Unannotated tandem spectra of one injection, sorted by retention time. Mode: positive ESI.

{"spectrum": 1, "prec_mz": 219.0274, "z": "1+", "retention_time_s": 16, "msms": [[219.0273, 1000], [172.9527, 892], [98.9755, 541], [116.9863, 333], [147.0142, 278], [190.9631, 274], [154.9418, 273], [194.9351, 245], [129.0035, 163], [134.9965, 138], [176.9239, 122], [72.0811, 115], [158.9966, 110], [84.9599, 89], [110.9755, 82], [195.9690, 67], [177.0244, 65], [128.9854, 62], [196.0466, 62], [136.9314, 59], [173.0306, 59], [177.0071, 56]]}

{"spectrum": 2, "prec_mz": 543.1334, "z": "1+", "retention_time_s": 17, "msms": [[543.1330, 1000], [212.8527, 394], [112.8959, 240], [196.8788, 160], [114.8932, 153], [139.9146, 97], [381.0794, 92], [214.8499, 69], [352.7570, 63], [485.2956, 47], [234.8321, 43], [180.9041, 37], [220.7434, 31]]}

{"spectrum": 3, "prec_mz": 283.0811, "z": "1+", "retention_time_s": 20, "msms": [[283.0797, 1000], [265.0238, 713], [170.9969, 641], [189.0077, 564], [151.0821, 483], [98.9755, 447], [158.9963, 397], [144.9806, 377], [162.9917, 367], [150.0780, 331], [223.0481, 309], [177.0074, 306], [172.9527, 220], [116.9863, 209], [128.9862, 200], [198.9856, 195], [254.9521, 180], [174.9925, 163], [110.9754, 151], [236.9417, 134], [146.9967, 128], [237.0280, 127]]}

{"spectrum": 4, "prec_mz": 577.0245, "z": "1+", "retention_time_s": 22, "msms": [[359.0058, 1000], [479.0469, 353], [214.9632, 197], [419.0262, 171], [316.9953, 131], [377.0163, 113], [196.9534, 98], [298.9843, 70], [244.9743, 34], [238.9644, 29], [226.9633, 27], [261.0295, 26], [172.9522, 22], [94.1039, 22], [279.0421, 22], [334.9972, 21], [158.9968, 19], [345.9581, 17], [154.9415, 17], [142.9785, 16]]}

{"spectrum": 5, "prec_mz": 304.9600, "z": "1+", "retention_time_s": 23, "msms": [[172.9526, 1000], [190.9630, 544], [154.9421, 339], [143.0820, 139], [136.9313, 107], [279.9634, 85], [193.0030, 82], [195.9684, 62], [214.9636, 55], [85.0287, 47], [70.0656, 45], [143.0349, 44], [127.0388, 43], [221.1326, 42], [84.0446, 38], [174.9920, 37], [214.1704, 36], [244.9725, 36], [185.0304, 35], [72.0814, 34], [97.0286, 34], [73.0073, 29]]}

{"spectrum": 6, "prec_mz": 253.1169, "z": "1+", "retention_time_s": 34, "msms": [[253.1171, 1000], [172.9525, 732], [190.9636, 272], [154.9419, 238], [136.9314, 127], [123.0443, 99], [173.0127, 90], [207.0658, 86], [161.0602, 61], [147.0449, 52], [182.0816, 52], [235.0593, 51], [229.9274, 43], [191.0234, 42], [56.9654, 40], [167.0689, 40], [234.9099, 37], [100.8798, 36], [136.0756, 35], [179.0713, 33], [121.0646, 32], [105.0698, 31]]}

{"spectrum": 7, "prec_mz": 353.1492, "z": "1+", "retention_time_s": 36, "msms": [[219.0545, 1000], [191.0591, 425], [307.1437, 206], [255.0480, 176], [237.0651, 173], [209.0702, 161], [189.0431, 117], [172.9519, 70], [77.9870, 52], [273.0038, 52], [131.8576, 49], [131.0016, 47], [166.1408, 45], [60.0512, 36]]}

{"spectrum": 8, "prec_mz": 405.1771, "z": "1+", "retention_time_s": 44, "msms": [[245.0698, 1000], [217.0751, 565], [199.0643, 374], [345.1632, 254], [263.0811, 161], [227.0592, 148], [302.1577, 115], [359.1747, 96], [235.0858, 89], [341.1640, 73], [317.7406, 33], [160.9270, 33], [325.0008, 31], [176.9249, 29], [76.8777, 27]]}

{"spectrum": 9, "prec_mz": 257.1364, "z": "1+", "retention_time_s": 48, "msms": [[257.1361, 1000], [105.0338, 109], [239.1241, 75], [190.9805, 53], [239.0905, 50], [95.0493, 48], [222.0925, 47], [125.0593, 42], [211.8858, 42], [73.0921, 37], [54.8932, 32]]}

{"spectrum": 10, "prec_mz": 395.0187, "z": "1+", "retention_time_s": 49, "msms": [[297.0396, 1000], [315.0470, 333], [279.0316, 187], [217.0748, 177], [199.0641, 95], [172.9519, 78], [136.9318, 62], [359.1746, 52], [124.9150, 44], [154.9422, 43], [128.0750, 40], [143.1056, 38]]}

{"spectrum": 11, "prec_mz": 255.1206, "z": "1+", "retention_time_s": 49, "msms": [[255.1227, 1000], [84.9600, 127], [248.0206, 94], [230.0101, 81], [195.0984, 66], [197.0793, 56], [230.0326, 50], [164.1426, 50], [233.8582, 49], [53.0709, 49], [111.0443, 46], [142.9120, 45], [50.0639, 36]]}

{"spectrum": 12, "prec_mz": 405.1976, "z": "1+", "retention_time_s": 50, "msms": [[345.1637, 1000], [245.0699, 836], [217.0746, 457], [405.1967, 362], [302.1579, 348], [199.0640, 321], [341.1643, 110], [263.0803, 99], [359.1763, 89], [227.0609, 81], [384.0943, 79], [72.0613, 64], [249.0067, 64], [325.0000, 64]]}

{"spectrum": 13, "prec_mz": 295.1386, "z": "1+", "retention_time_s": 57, "msms": [[295.1389, 1000], [235.1059, 767], [192.0998, 115], [252.1331, 45], [86.0968, 33], [215.0603, 31], [120.0814, 21], [166.0871, 21], [231.1132, 18], [277.1205, 16], [172.9532, 11], [154.9428, 9], [197.0132, 9], [84.0449, 8]]}

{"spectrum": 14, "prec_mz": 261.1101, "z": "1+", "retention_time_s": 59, "msms": [[261.1094, 1000], [215.0587, 243], [233.0696, 85], [197.0492, 82], [86.0968, 60], [243.0548, 60], [116.9863, 53], [134.9963, 49], [50.9676, 47], [224.8935, 46]]}

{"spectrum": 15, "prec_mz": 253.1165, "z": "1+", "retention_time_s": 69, "msms": [[193.0836, 1000], [172.9525, 122], [190.9639, 58], [235.0945, 55], [136.9314, 45]]}

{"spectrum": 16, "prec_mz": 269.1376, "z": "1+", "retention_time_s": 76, "msms": [[269.1355, 1000], [210.0525, 314], [172.9526, 289], [182.0582, 173], [190.9633, 101], [154.9422, 93], [209.0905, 89], [223.1168, 62], [171.0653, 61], [169.0211, 52]]}

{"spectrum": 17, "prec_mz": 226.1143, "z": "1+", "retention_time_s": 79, "msms": [[226.1125, 1000], [203.0600, 215], [185.0486, 203], [126.0550, 109], [208.1020, 106], [180.0663, 63], [147.0619, 54], [126.9219, 52], [189.2009, 52]]}

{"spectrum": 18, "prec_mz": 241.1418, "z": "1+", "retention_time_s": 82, "msms": [[241.1415, 1000], [223.0957, 102], [181.0845, 88], [223.1341, 59], [195.1010, 56], [83.0493, 55], [99.0446, 50], [135.0810, 48], [177.0910, 47], [71.0497, 44], [84.9603, 43], [123.0797, 37], [93.0700, 36], [86.9724, 36], [54.0075, 29]]}

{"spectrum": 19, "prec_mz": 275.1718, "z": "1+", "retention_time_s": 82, "msms": [[85.0399, 1000], [215.1393, 218], [99.0554, 142], [197.1281, 76]]}

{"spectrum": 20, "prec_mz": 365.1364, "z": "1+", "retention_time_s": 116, "msms": [[365.1331, 1000], [347.1679, 189], [85.0399, 100], [72.9824, 43]]}

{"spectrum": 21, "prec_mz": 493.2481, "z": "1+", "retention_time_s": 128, "msms": [[433.2163, 1000], [493.2487, 462], [390.2101, 387], [155.0680, 32], [127.0366, 31], [416.1893, 30], [111.0420, 29], [199.0948, 24], [171.0629, 23], [474.4979, 15], [185.0798, 14], [215.0901, 13], [50.0414, 12]]}

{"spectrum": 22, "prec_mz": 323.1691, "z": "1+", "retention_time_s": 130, "msms": [[323.1688, 1000], [263.1371, 327], [83.0219, 76], [305.1360, 45], [220.1311, 27], [243.0541, 15], [265.1036, 10], [261.0631, 9], [212.9343, 7], [182.7787, 7]]}

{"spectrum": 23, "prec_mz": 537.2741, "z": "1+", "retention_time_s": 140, "msms": [[477.2428, 1000], [537.2750, 598], [434.2371, 328], [181.0499, 95], [522.3636, 58], [203.1607, 57], [81.8968, 56], [204.2076, 51], [72.0738, 44]]}

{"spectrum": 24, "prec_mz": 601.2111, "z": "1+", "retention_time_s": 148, "msms": [[601.2091, 1000], [357.1166, 289], [205.0475, 202], [213.0734, 191], [70.0657, 117], [576.9322, 87], [425.0865, 82], [267.0831, 77], [262.8899, 71], [451.4860, 70], [291.1767, 66], [151.9600, 60], [95.8919, 59], [56.0483, 46]]}

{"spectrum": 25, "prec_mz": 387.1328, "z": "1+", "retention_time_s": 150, "msms": [[231.0544, 1000], [249.0648, 397], [387.1341, 311], [213.0434, 231], [229.0750, 46], [255.1530, 36], [254.0706, 27], [195.0336, 22], [247.0834, 15], [86.0966, 11]]}

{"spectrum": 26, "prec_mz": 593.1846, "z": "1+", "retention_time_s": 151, "msms": [[593.1852, 1000], [205.0470, 223], [250.0818, 206], [251.0898, 172], [365.0849, 112], [233.0424, 58], [137.0596, 45], [340.4143, 32], [235.0596, 29], [407.9001, 28], [70.0653, 25], [338.7732, 25], [166.9215, 24]]}

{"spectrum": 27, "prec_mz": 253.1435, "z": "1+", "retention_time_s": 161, "msms": [[217.1226, 1000], [121.0649, 796], [253.1420, 701], [235.1330, 604], [199.1119, 436], [109.0650, 342], [189.1275, 283], [147.1169, 250], [81.0701, 240], [175.1121, 212], [93.0700, 208], [193.1225, 187], [127.0755, 181], [171.1171, 178], [107.0856, 166], [207.1378, 152], [139.0757, 144], [157.1016, 143], [119.0855, 125], [161.1326, 122], [99.0441, 111], [97.0650, 109]]}

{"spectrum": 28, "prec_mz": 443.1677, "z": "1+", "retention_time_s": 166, "msms": [[443.1698, 1000], [86.0967, 113], [181.0499, 90], [143.0111, 53], [60.0627, 42], [50.0190, 37]]}

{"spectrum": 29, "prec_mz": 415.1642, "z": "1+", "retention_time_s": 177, "msms": [[245.0699, 1000], [263.0805, 597], [415.1641, 360], [227.0592, 274], [268.0861, 41], [397.1526, 20], [189.0436, 20], [209.0478, 17], [286.0960, 17], [171.0334, 15], [89.0598, 11]]}

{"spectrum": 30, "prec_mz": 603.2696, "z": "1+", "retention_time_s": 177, "msms": [[415.1644, 1000], [245.0698, 708], [263.0804, 524], [227.0585, 124], [441.1527, 44], [440.1438, 35], [263.1074, 34], [168.0743, 33], [268.0863, 30], [167.0701, 29], [205.0471, 28], [185.0423, 27], [558.6492, 21], [181.0503, 19], [531.4385, 18], [97.0647, 18], [99.0862, 17], [387.2482, 17], [261.1363, 16], [51.0773, 13], [53.0579, 11]]}

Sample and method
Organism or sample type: Homo sapiens
MS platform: Q Exactive
Method: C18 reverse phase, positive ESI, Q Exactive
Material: saliva swab
Treatment: bacteriophage therapy with antibiotics
Time: day 10
Clinical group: Staphylococcus aureus device infection
Extract: methanol-water (4:1)
Title: Bacteriophage
Repository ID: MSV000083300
